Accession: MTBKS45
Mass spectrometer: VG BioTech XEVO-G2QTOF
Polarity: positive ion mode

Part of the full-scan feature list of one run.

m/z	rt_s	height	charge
154.991	616	2.8e2	1
281.169	616	3.2e2	-
110.521	616	3.0e2	-
195.994	617	5.1e2	-
186.956	617	4.4e2	-
112.522	617	4.8e2	-
259.189	617	3.8e2	-
110.521	617	5.4e2	-
186.980	617	4.6e2	1
154.967	617	3.6e2	-
131.534	618	4.2e2	-
130.049	618	2.7e2	-
141.984	618	3.5e2	-
205.195	619	3.8e2	-
149.989	619	3.3e2	-
171.149	619	3.6e2	-
143.961	619	3.3e2	-
126.972	620	3.7e2	-
140.995	621	4.0e2	-
110.520	621	5.0e2	-
141.984	621	3.6e2	-
140.997	622	3.8e2	-
131.533	622	3.3e2	-
276.053	623	3.0e2	-
317.116	623	2.9e2	-
279.157	623	5.8e2	1
186.958	623	4.5e2	-
143.959	623	3.1e2	-
178.990	623	2.6e2	-
141.959	624	3.1e2	-
141.984	624	3.5e2	-
171.149	624	3.5e2	-
276.052	625	4.2e2	-
131.533	625	3.2e2	-
149.988	625	3.4e2	-
301.141	625	4.4e2	1
126.972	625	4.3e2	-
285.166	625	3.3e2	-
276.055	626	5.0e2	-
205.085	626	6.4e2	1
182.986	626	4.6e2	-
205.088	626	5.4e2	1
279.158	626	6.2e2	-
186.954	626	3.1e2	-
130.050	627	2.8e2	-
114.018	627	2.8e2	-
143.960	627	3.1e2	-
156.991	627	3.0e2	-
171.150	627	3.1e2	-
131.533	627	4.4e2	-
186.957	627	3.4e2	-
154.967	628	4.3e2	-
141.959	628	3.7e2	-
141.983	628	3.4e2	-
182.980	628	3.1e2	-
156.992	629	3.2e2	-
126.973	629	3.6e2	-
130.050	629	3.9e2	-
141.983	630	3.8e2	-
141.958	630	3.3e2	-
113.019	630	5.5e2	-
158.961	630	4.8e2	-
131.533	630	4.4e2	-
100.508	630	2.8e2	-
154.967	630	5.8e2	-
178.990	631	3.7e2	-
156.992	631	2.9e2	-
111.526	631	3.2e2	-
100.511	632	3.0e2	-
143.959	632	2.7e2	-
132.530	632	2.7e2	-
137.962	632	2.6e2	-
201.975	632	3.2e2	-
131.533	632	3.4e2	-
126.972	632	2.9e2	-
149.988	633	3.3e2	-
143.958	633	2.9e2	-
140.996	634	5.4e2	-
224.990	634	2.7e2	-
131.534	634	4.2e2	-
126.973	634	2.9e2	-
154.971	634	3.1e2	-
141.983	634	3.8e2	-
284.911	635	2.8e2	-
149.988	635	4.0e2	-
178.990	635	4.3e2	-
110.521	635	2.9e2	-
224.994	636	3.3e2	-
182.985	636	4.8e2	-
154.989	636	2.7e2	-
126.971	636	3.1e2	-
178.993	637	4.0e2	-
100.509	637	3.8e2	-
143.961	637	3.3e2	-
224.988	637	2.9e2	-
140.995	637	5.4e2	-
171.148	637	3.2e2	-
137.965	637	2.8e2	-
178.988	638	2.7e2	-
131.533	639	5.4e2	-
141.959	639	3.2e2	-
141.983	639	4.0e2	-
126.970	639	4.0e2	-
140.995	639	5.3e2	-
158.962	639	4.8e2	-
224.991	639	2.9e2	-
156.989	640	3.0e2	-
144.982	640	2.9e2	-
284.911	641	3.5e2	-
224.986	641	3.1e2	-
183.962	641	2.7e2	-
154.992	641	3.0e2	-
171.150	642	2.8e2	-
100.511	642	3.2e2	-
140.996	642	3.2e2	-
141.959	643	3.9e2	-
171.147	643	3.2e2	-
182.988	643	3.1e2	-
224.988	644	2.8e2	-
126.971	644	3.1e2	-
154.990	644	3.4e2	-
154.967	644	3.0e2	-
158.960	644	3.9e2	-
186.983	645	3.9e2	-
110.523	645	2.6e2	-
149.023	645	4.4e2	-
186.978	645	2.9e2	-
140.997	645	2.7e2	-
195.994	646	4.7e2	-
182.987	646	4.3e2	-
182.960	646	5.9e2	-
149.989	646	2.8e2	-
223.990	647	5.9e2	-
201.974	647	2.8e2	-
195.998	647	3.5e2	-
112.518	648	4.4e2	-
182.985	648	3.5e2	-
182.988	648	2.9e2	-
139.988	648	5.9e2	-
195.994	648	3.9e2	-
113.017	649	4.3e2	-
284.912	649	4.1e2	-
112.519	649	4.1e2	-
223.988	650	4.2e2	-
171.149	651	4.1e2	-
284.913	651	3.8e2	-
186.979	651	3.5e2	-
112.517	651	3.1e2	-
171.145	651	3.0e2	-
550.433	651	3.6e2	-
113.015	651	3.4e2	-
368.426	652	2.8e2	-
353.277	652	2.8e2	-
655.280	652	3.3e2	-
139.990	653	5.0e2	-
690.610	653	3.3e2	-
186.981	653	3.3e2	-
112.519	653	3.2e2	-
640.298	653	3.5e2	-
526.428	653	4.2e2	-
131.534	653	3.7e2	-
502.370	653	2.9e2	-
182.965	654	3.9e2	-
113.017	654	3.3e2	-
282.282	654	2.8e2	-
657.289	654	2.8e2	-
284.914	654	3.5e2	-
214.091	654	3.4e2	-
139.988	654	4.0e2	-
640.289	654	6.4e2	-
223.991	654	4.7e2	-
284.910	654	3.9e2	-
354.290	654	5.6e2	-
658.508	654	3.1e2	-
361.225	654	2.7e2	-
655.275	654	4.4e2	-
273.097	654	3.2e2	-
112.520	654	3.0e2	-
377.324	655	3.0e2	-
692.613	655	5.8e2	-
235.171	655	3.1e2	-
673.294	655	3.0e2	-
284.913	655	3.0e2	-
103.075	655	2.7e2	-
570.603	655	3.5e2	-
174.130	655	4.7e2	-
223.987	655	3.9e2	-
182.987	655	3.6e2	-
643.241	655	2.9e2	-
664.515	655	2.8e2	-
600.636	655	3.1e2	-
527.436	655	2.8e2	-
228.236	656	2.9e2	-
502.377	656	3.7e2	-
458.349	656	3.0e2	-
526.425	656	4.6e2	-
235.175	656	3.8e2	-
205.088	656	2.8e2	-
279.160	656	5.3e2	-
219.177	656	4.8e2	-
421.350	656	4.8e2	-
282.279	656	4.9e2	-
531.370	656	3.8e2	-
333.305	656	3.2e2	-
640.292	656	3.0e2	-
223.169	656	2.7e2	-
513.363	656	4.6e2	-
249.206	656	4.0e2	-
207.161	656	3.8e2	-
403.241	656	2.9e2	-
142.099	656	2.8e2	-
249.212	657	3.8e2	-
133.079	657	2.8e2	-
513.355	657	3.0e2	-
438.374	657	3.7e2	-
279.162	657	5.4e2	-
271.189	657	3.4e2	-
657.289	657	2.8e2	-
199.178	657	4.5e2	-
184.985	657	2.8e2	-
502.384	657	2.9e2	-
282.285	657	3.7e2	-
227.199	657	3.2e2	-
659.519	657	4.5e2	-
394.352	657	3.5e2	-
223.989	657	3.2e2	-
179.063	657	2.8e2	-
546.408	658	3.1e2	-
133.083	658	2.8e2	-
438.378	658	4.4e2	-
174.127	658	4.8e2	-
571.461	658	3.0e2	-
150.028	658	2.9e2	-
644.498	658	4.8e2	1
333.295	658	3.7e2	-
746.580	658	2.9e2	-
237.184	658	3.2e2	-
336.327	658	6.3e2	1
428.336	658	5.2e2	-
640.279	658	3.2e2	-
627.668	658	6.1e2	-
694.404	658	3.1e2	-
149.931	658	2.7e2	-
688.529	658	2.7e2	-
703.544	658	3.2e2	-
458.345	658	3.3e2	-
187.122	659	3.8e2	-
182.193	659	3.0e2	-
228.231	659	6.0e2	-
136.022	659	3.9e2	-
271.192	659	2.9e2	-
212.167	659	5.6e2	-
279.156	659	5.1e2	-
149.132	659	2.7e2	-
207.158	659	4.3e2	-
571.455	659	3.7e2	-
184.171	659	3.7e2	-
181.120	659	3.7e2	-
219.178	659	3.4e2	-
599.399	659	3.2e2	-
109.102	659	3.7e2	-
502.368	659	2.8e2	-
606.352	659	3.9e2	-
179.063	659	3.3e2	-
195.140	659	3.1e2	-
502.378	659	2.9e2	-
128.109	659	2.7e2	-
174.126	659	4.7e2	-
392.290	659	4.0e2	-
224.201	659	3.3e2	-
546.395	660	3.1e2	-
130.160	660	2.7e2	-
251.050	660	4.5e2	-
421.358	660	5.7e2	-
615.405	660	5.4e2	-
659.512	660	4.4e2	-
469.388	660	4.8e2	-
655.272	660	4.6e2	-
562.330	660	2.9e2	-
435.290	660	2.9e2	-
114.093	660	2.8e2	-
557.449	660	2.9e2	-
249.207	660	5.8e2	-
429.317	660	5.1e2	-
615.486	660	4.8e2	-
219.173	660	3.8e2	-
451.373	660	2.9e2	-
112.086	660	2.8e2	-
659.524	661	3.0e2	-
621.269	661	2.8e2	-
133.081	661	3.5e2	-
282.278	661	3.1e2	-
790.587	661	4.1e2	-
275.258	661	3.2e2	-
401.264	661	3.1e2	-
527.443	661	3.5e2	-
394.352	661	6.2e2	1
102.091	661	3.6e2	-
513.424	661	3.5e2	-
509.407	661	3.0e2	-
626.667	661	3.0e2	-
378.328	661	4.4e2	-
151.096	661	4.1e2	-
790.595	661	3.9e2	-
483.399	661	3.5e2	-
487.356	662	4.3e2	-
747.553	662	3.9e2	-
336.316	662	2.7e2	-
791.586	662	2.7e2	-
174.132	662	5.4e2	-
679.431	662	4.1e2	1
590.426	662	3.7e2	-
334.304	662	2.8e2	-
723.475	662	3.1e2	-
271.185	662	2.8e2	-
424.367	662	4.5e2	-
130.159	662	3.4e2	-
352.335	662	2.8e2	-
399.303	662	2.7e2	-
746.575	662	6.5e2	-
378.333	662	4.5e2	-
195.123	662	4.1e2	-
790.585	662	3.4e2	-
639.283	662	3.2e2	-
219.174	662	3.2e2	-
103.955	663	3.7e2	-
175.133	663	3.0e2	-
546.398	663	2.8e2	-
439.375	663	2.8e2	-
600.406	663	4.1e2	-
747.552	663	3.2e2	-
679.434	663	4.8e2	-
453.398	663	3.2e2	-
251.183	663	3.2e2	-
273.167	663	3.1e2	-
435.287	663	2.9e2	1
619.439	663	2.7e2	-
452.396	663	4.5e2	-
635.411	663	4.5e2	1
391.280	663	4.3e2	-
207.156	663	3.2e2	-
572.466	663	3.1e2	-
553.435	663	3.1e2	-
679.447	663	2.9e2	-
661.412	663	2.7e2	-
616.409	663	6.4e2	1
381.240	663	3.4e2	-
575.404	663	3.4e2	-
512.407	663	2.9e2	-
392.285	663	2.7e2	-
103.075	663	2.7e2	-
503.333	664	5.4e2	-
452.387	664	4.3e2	-
249.207	664	4.0e2	-
199.180	664	3.5e2	-
575.409	664	3.9e2	-
399.308	664	3.0e2	-
391.284	664	5.1e2	-
207.161	664	4.5e2	-
653.255	664	4.0e2	-
142.097	664	4.0e2	-
528.440	664	2.8e2	-
591.393	664	6.3e2	-
653.265	664	5.6e2	-
656.273	664	3.2e2	-
503.339	664	6.1e2	-
635.416	664	5.4e2	-
459.308	664	4.5e2	-
487.359	665	6.5e2	-
355.292	665	4.6e2	-
279.158	665	3.1e2	-
616.496	665	2.8e2	-
459.312	665	4.2e2	-
575.418	665	3.4e2	-
422.348	665	3.4e2	-
466.380	665	3.1e2	-
466.402	665	3.9e2	-
790.587	665	3.5e2	1
654.266	665	3.3e2	-
547.376	665	2.6e2	-
355.284	665	5.2e2	-
509.403	665	4.4e2	-
249.208	665	3.9e2	-
510.444	665	3.7e2	-
334.306	665	3.5e2	-
187.128	665	4.0e2	-
452.392	665	3.6e2	-
444.333	665	2.9e2	-
487.363	665	5.5e2	-
103.954	665	3.0e2	-
466.409	665	4.2e2	-
175.132	665	3.9e2	-
422.381	665	3.9e2	1
391.289	665	3.7e2	-
710.220	665	3.4e2	-
710.203	666	5.9e2	-
219.174	666	3.1e2	-
273.171	666	2.8e2	-
487.373	666	4.6e2	-
663.471	666	3.5e2	-
